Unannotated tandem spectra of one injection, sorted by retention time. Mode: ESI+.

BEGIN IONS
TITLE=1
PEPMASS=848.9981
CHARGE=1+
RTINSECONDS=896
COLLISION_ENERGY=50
110.0714 100
120.0812 26
129.1028 23
731.1467 26
END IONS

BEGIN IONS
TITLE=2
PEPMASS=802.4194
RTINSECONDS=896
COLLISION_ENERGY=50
84.0806 72
86.0963 34
110.0714 100
369.3481 26
498.5215 27
END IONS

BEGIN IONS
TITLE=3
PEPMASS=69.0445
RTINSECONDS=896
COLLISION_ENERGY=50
42.9299 13
44.6811 16
69.0446 100
END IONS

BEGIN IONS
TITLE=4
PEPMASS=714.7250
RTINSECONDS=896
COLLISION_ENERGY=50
1478.6283 80
2367.5308 100
4355.0293 96
END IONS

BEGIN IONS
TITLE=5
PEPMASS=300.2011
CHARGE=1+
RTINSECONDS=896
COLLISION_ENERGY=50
84.1879 100
162.4694 100
END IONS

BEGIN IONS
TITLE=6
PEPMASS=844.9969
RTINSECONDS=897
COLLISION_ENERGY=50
110.0709 100
120.0804 21
129.1021 26
237.9052 12
END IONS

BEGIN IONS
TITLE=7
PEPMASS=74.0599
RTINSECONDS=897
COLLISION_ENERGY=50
46.0650 100
74.0601 9
END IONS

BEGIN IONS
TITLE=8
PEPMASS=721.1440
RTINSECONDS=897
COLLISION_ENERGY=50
86.0962 80
94.2717 52
110.0713 100
228.4222 45
508.2923 44
END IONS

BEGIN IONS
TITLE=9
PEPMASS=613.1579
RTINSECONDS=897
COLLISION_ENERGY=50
65.8429 71
86.5633 67
123.7512 66
185.0403 61
198.6460 69
231.0420 100
263.5000 69
END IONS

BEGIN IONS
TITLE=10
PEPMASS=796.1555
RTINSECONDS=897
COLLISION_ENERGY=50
110.0714 100
129.1012 57
177.9402 58
403.3905 57
436.6740 67
END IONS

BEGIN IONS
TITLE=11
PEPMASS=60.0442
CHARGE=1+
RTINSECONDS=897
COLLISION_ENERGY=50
42.0337 2
43.0178 36
49.8958 1
60.0443 100
END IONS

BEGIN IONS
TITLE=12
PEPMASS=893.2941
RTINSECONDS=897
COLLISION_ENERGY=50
491.8185 99
569.6896 100
END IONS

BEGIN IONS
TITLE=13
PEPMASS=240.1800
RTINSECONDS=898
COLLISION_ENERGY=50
57.9052 76
78.3306 69
81.0140 62
86.1238 69
90.3466 68
228.4151 100
END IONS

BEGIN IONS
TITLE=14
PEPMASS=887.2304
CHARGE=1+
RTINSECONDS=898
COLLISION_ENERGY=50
110.0709 100
192.8731 81
278.2522 80
544.0095 90
625.3855 78
END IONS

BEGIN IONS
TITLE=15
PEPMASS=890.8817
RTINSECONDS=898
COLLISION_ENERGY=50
553.3133 79
654.3569 100
767.4422 96
768.4337 77
END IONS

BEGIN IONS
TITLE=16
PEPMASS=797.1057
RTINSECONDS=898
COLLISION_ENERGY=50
654.3502 100
693.8714 91
767.4399 93
END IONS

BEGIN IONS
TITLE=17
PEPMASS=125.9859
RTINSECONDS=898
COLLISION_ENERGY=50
46.4756 46
55.2006 49
84.9598 100
108.0437 99
END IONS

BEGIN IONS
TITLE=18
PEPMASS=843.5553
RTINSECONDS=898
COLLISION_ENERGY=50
427.2197 90
843.5649 100
END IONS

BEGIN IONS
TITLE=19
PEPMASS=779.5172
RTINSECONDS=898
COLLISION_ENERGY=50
465.7985 100
726.7919 93
768.9973 93
END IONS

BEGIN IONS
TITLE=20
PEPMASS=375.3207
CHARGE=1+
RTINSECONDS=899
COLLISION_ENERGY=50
50.4746 77
228.4259 100
END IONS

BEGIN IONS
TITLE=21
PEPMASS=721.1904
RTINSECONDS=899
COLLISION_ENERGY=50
84.0806 74
86.0966 37
110.0713 100
129.1026 37
184.0031 40
238.2455 37
272.2512 36
277.7634 31
282.9365 33
END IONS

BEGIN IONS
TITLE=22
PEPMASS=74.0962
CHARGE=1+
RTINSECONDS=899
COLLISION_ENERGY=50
46.0651 10
74.0964 100
END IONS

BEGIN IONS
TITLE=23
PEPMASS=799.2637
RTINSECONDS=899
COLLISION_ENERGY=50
654.3660 100
END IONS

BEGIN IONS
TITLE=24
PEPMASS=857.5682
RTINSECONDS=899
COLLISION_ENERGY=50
913.5026 94
1565.0114 96
2319.2822 100
END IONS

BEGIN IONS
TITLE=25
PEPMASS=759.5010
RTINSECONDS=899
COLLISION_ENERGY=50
505.2531 69
755.9613 73
756.5995 100
END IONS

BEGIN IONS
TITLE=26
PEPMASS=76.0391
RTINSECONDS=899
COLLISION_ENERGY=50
76.0392 100
END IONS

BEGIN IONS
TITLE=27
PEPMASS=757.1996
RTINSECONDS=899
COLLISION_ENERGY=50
401.8537 100
404.7223 81
405.0522 84
451.6899 80
461.1758 85
485.6700 98
516.0986 76
536.6774 72
563.9903 77
573.1398 91
642.3787 80
647.3884 79
667.1210 76
684.3080 83
705.0502 75
755.3851 98
END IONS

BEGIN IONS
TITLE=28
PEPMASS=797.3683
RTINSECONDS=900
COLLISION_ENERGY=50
654.3568 100
END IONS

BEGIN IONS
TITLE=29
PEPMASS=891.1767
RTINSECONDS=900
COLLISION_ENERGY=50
405.2280 47
531.5950 43
653.6642 42
767.4412 100
866.5139 50
END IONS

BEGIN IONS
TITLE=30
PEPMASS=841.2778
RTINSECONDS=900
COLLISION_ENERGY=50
536.2760 81
718.0383 79
772.4355 100
END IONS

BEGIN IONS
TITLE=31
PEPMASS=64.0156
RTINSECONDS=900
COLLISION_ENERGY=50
55.1417 100
END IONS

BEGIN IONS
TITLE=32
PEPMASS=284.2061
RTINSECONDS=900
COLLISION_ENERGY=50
53.0057 100
59.6523 99
65.9102 95
109.6170 100
183.7055 96
END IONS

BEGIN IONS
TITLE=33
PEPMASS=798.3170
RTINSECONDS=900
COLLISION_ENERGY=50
516.0858 100
END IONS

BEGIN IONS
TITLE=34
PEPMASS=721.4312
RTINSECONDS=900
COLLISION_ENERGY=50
84.0807 81
86.0962 51
86.9531 34
110.0714 100
120.0800 41
237.0713 41
311.7256 41
END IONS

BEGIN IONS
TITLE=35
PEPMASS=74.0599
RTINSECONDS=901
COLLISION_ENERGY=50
46.0650 100
74.0599 6
END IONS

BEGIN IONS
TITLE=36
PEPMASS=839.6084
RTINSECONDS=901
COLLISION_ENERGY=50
105.6959 45
110.0715 100
151.2947 51
249.7931 42
END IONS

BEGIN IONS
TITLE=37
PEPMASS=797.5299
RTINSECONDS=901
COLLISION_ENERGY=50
553.3100 100
730.3359 94
750.4244 82
789.2630 93
END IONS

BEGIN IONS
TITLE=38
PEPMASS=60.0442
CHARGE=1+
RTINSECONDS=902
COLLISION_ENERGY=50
42.0337 2
43.0178 37
60.0443 100
END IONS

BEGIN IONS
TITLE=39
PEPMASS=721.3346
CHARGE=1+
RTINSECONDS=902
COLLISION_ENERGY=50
84.0805 76
86.0960 46
110.0715 100
571.4966 34
663.4141 31
END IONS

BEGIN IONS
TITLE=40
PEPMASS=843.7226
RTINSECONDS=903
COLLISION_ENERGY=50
840.3999 100
END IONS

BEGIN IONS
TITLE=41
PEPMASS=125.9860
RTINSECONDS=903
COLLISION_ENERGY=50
49.9093 40
84.9598 100
108.0444 94
END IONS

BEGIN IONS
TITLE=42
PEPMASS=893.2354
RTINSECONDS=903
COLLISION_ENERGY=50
2007.0399 100
3243.7180 85
END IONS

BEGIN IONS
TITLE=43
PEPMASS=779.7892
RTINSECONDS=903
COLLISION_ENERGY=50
497.4512 99
707.4850 100
END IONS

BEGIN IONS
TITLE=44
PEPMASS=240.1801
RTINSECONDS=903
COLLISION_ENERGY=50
69.9201 63
228.4379 100
END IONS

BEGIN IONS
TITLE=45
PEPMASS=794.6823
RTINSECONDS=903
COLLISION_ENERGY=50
110.0715 91
122.9674 81
247.7468 100
277.9177 95
END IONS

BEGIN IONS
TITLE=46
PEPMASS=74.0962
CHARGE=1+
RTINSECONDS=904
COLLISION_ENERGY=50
46.0650 10
74.0963 100
END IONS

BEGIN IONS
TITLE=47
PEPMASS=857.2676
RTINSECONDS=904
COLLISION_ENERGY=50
602.9781 100
631.4926 92
END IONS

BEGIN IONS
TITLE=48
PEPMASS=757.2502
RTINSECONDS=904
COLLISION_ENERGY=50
459.1365 82
755.1552 100
END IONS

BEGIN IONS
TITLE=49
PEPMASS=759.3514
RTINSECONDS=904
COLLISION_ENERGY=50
475.7859 100
END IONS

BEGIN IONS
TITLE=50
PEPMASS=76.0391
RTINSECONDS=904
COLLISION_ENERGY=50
65.6195 61
69.3086 55
69.4778 59
72.6419 60
76.0395 100
END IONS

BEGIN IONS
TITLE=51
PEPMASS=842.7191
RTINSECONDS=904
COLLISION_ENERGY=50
447.2007 96
801.5391 100
END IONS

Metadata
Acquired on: Thermo Orbitrap Exploris 240
Run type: pooled QC
Sample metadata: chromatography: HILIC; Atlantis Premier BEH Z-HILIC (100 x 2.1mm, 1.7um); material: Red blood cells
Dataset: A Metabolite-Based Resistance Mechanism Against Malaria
